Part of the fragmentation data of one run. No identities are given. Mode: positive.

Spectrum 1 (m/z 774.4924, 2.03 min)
Product m/z = 184.0723 185.0770 341.3053 348.0857 473.2655 479.3663 492.3438 510.3562 532.3450 580.3602 597.4604 614.1791 614.3477 614.4850 616.3569 633.4327 714.4109 715.3815 716.4478 738.4244 738.4644 756.4580 772.0164
Relative = 66 3 7 4 4 3 5 15 4 69 14 3 54 74 3 2 7 4 100 5 4 35 3

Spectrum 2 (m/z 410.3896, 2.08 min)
Product m/z = 59.0638 149.0235 184.0734 317.2823 335.2964 352.3218 403.2876
Relative = 100 2 3 3 31 34 6

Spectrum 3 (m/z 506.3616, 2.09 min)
Product m/z = 184.0714 240.1008 266.2843 284.2948 335.2970 352.3204 364.2609 410.3769 420.2874 438.2990 506.3610
Relative = 8 2 35 16 3 5 4 26 13 100 75

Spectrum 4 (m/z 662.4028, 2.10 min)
Product m/z = 184.0735 185.0770 186.0770 479.3375 521.3848 594.3777 603.3265 604.3630 616.1786 616.3786 618.3770 636.4112 644.4086 660.3250 662.4117
Relative = 28 1 1 1 1 1 1 1 1 2 2 25 1 1 100

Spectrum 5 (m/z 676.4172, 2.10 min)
Product m/z = 184.0733 433.2947 493.3504 557.2869 616.1762 616.3569 617.3443 636.4158 658.3738 662.4124 676.4171
Relative = 25 3 6 3 4 2 10 5 2 75 100

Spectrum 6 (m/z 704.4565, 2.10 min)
Product m/z = 184.0730 341.3061 433.2947 493.3526 510.3569 557.2842 563.3942 616.1809 616.3606 617.3427 632.3934 644.3400 644.3779 645.3415 646.4089 658.3814 662.4077 676.4168 686.4133 704.4472
Relative = 34 1 5 9 16 4 2 5 2 11 3 2 2 2 36 2 27 73 2 100

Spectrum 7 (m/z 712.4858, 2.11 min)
Product m/z = 184.0730 510.3546 594.3764 617.3454 622.4093 646.4101 662.4193 676.4139 694.3979 704.4477
Relative = 27 5 100 2 2 14 5 15 2 37

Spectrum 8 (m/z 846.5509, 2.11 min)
Product m/z = 184.0731 594.3778 622.4116 646.4036 676.4139 704.4426 712.4440 784.5526 788.4797 792.5213 810.5218 828.5377 843.8773 846.5474
Relative = 12 15 1 1 1 3 9 1 1 1 3 13 1 100

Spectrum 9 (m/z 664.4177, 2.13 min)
Product m/z = 184.0732 185.0764 606.3757 646.4014 662.3236 664.4197
Relative = 27 1 5 1 1 100

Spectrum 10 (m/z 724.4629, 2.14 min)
Product m/z = 184.0732 606.3789 664.4185 666.4261 688.4560 706.4120
Relative = 35 20 100 14 2 5

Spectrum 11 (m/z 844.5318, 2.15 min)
Product m/z = 184.0732 606.3777 650.4289 664.4225 666.4270 672.4247 686.4442 703.4703 724.4490 786.4778 790.4863 808.5090 826.5212 841.8587 844.5270
Relative = 10 1 1 2 1 1 1 1 9 1 1 4 12 1 100

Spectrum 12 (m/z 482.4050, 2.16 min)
Product m/z = 57.0731 59.0643 71.0872 89.0627 133.0856 149.0249 149.1293 150.0238 155.0110 161.1340 177.1134 184.0738 202.0497 219.0512 220.0600 238.1539 245.2260 252.1779 263.2356 265.1719 271.2632 280.0945 280.1041 280.1635 280.2003 280.2635 280.2807 283.1759 315.2897 341.3034 421.2683 421.2839 464.3383 465.3759 480.8693 482.4098
Relative = 4 4 4 8 11 8 12 9 4 5 21 7 4 4 9 4 19 8 45 6 15 14 5 7 22 62 47 34 5 13 11 4 4 94 5 100

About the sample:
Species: Rattus norvegicus
Preparation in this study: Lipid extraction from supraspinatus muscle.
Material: supraspinatus muscle
Setting: left shoulder
Health: rotator cuff tear
Time: 0 days after surgery
Data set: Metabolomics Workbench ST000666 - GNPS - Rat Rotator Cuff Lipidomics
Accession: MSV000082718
